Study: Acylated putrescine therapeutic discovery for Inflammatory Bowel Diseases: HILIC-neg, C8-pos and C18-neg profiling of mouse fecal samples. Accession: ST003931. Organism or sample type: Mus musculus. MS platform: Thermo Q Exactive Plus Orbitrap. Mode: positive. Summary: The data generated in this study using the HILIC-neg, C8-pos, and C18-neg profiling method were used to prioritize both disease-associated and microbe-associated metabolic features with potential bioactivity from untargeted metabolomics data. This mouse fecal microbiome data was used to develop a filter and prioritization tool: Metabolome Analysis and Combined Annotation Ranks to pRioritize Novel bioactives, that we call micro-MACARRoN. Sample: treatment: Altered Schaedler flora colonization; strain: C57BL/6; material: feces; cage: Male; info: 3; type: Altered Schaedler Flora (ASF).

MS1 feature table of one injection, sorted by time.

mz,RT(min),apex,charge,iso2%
429.335,5.45,2.0e5,-,-
305.247,5.45,7.3e5,1,-
504.305,5.45,5.9e5,1,-
308.294,5.45,5.8e5,1,-
393.198,5.45,3.5e5,1,-
459.346,5.45,3.1e5,-,-
394.295,5.45,3.0e5,-,-
761.548,5.45,2.3e5,-,-
526.288,5.45,2.3e5,-,-
273.257,5.46,7.4e5,1,-
290.284,5.46,3.4e5,1,-
552.374,5.46,2.1e5,3,-
309.276,5.46,3.3e5,-,-
558.050,5.47,3.3e5,3,-
455.169,5.47,2.7e5,1,-
385.234,5.48,7.4e5,1,-
394.331,5.48,3.4e5,-,-
313.250,5.48,3.2e5,1,-
566.348,5.49,8.0e5,1,-
452.313,5.49,2.3e5,1,-
523.042,5.50,3.0e5,3,-
321.276,5.50,2.8e5,-,-
405.297,5.50,2.8e5,1,-
537.717,5.51,2.5e5,3,-
572.726,5.51,2.4e5,3,-
754.034,5.51,3.2e5,2,-
449.153,5.51,3.1e5,-,-
732.021,5.51,3.0e5,2,-
493.691,5.51,2.4e5,-,-
775.546,5.51,2.2e5,2,-
508.366,5.52,3.3e5,3,-
424.282,5.53,6.6e5,1,7
709.507,5.53,5.1e5,2,-
753.533,5.53,3.9e5,-,-
731.520,5.53,3.8e5,1,-
479.016,5.53,2.1e5,3,-
494.026,5.54,2.9e5,-,-
250.177,5.54,4.4e5,-,-
383.255,5.54,1.1e6,1,9
348.289,5.54,8.9e5,1,-
739.500,5.54,8.9e5,1,15
402.337,5.54,3.3e5,1,-
288.921,5.54,2.3e5,-,-
580.364,5.55,1.1e6,1,7
376.342,5.55,1.0e6,1,-
711.574,5.55,9.9e5,1,12
697.558,5.55,9.6e5,1,11
458.399,5.55,6.3e5,1,-
296.219,5.55,6.0e5,-,-
253.252,5.55,3.8e5,-,-
687.494,5.55,3.7e5,2,-
356.279,5.55,3.6e5,-,-
249.185,5.55,3.9e5,1,-
665.480,5.56,2.5e5,1,-
494.420,5.57,2.7e5,1,-
463.378,5.57,2.7e5,1,-
393.278,5.58,5.6e5,1,-
761.481,5.58,4.5e5,1,13
307.260,5.58,8.4e5,1,-
421.253,5.58,3.8e5,1,-
435.269,5.58,3.3e5,1,-
572.368,5.58,3.1e5,1,-
325.211,5.59,5.6e5,1,-
412.378,5.59,3.8e5,1,-
426.297,5.61,2.4e5,1,-
552.438,5.61,1.1e6,1,-
327.220,5.61,1.0e6,1,-
341.199,5.61,6.4e5,-,-
404.315,5.61,6.3e5,1,-
379.262,5.61,6.3e5,-,-
641.403,5.61,4.1e5,1,-
851.637,5.61,3.2e5,1,-
354.231,5.61,3.0e5,1,-
355.215,5.62,1.1e6,1,-
313.205,5.62,3.6e5,1,-
598.430,5.62,2.6e5,1,-
278.245,5.62,6.1e5,-,-
377.197,5.62,5.6e5,-,-
371.315,5.62,4.7e5,1,-
845.621,5.62,4.4e5,1,-
635.386,5.62,3.8e5,-,-
807.674,5.62,3.1e5,1,-
296.197,5.62,2.3e5,-,-
351.227,5.63,7.1e5,1,-
328.320,5.63,5.2e5,1,-
393.297,5.63,4.2e5,1,-
577.397,5.63,3.5e5,3,-
508.318,5.63,2.8e5,1,-
369.198,5.63,2.7e5,1,-
445.382,5.63,2.5e5,-,-
350.304,5.63,2.7e5,1,-
513.273,5.64,5.0e5,1,-
492.323,5.66,4.7e5,1,-
475.297,5.66,3.5e5,1,-
309.276,5.66,3.2e5,1,-
237.075,5.66,6.9e5,-,-
419.351,5.66,4.8e5,-,-
256.227,5.66,3.3e5,-,-
436.378,5.66,3.0e5,-,-
266.172,5.66,1.0e6,-,-
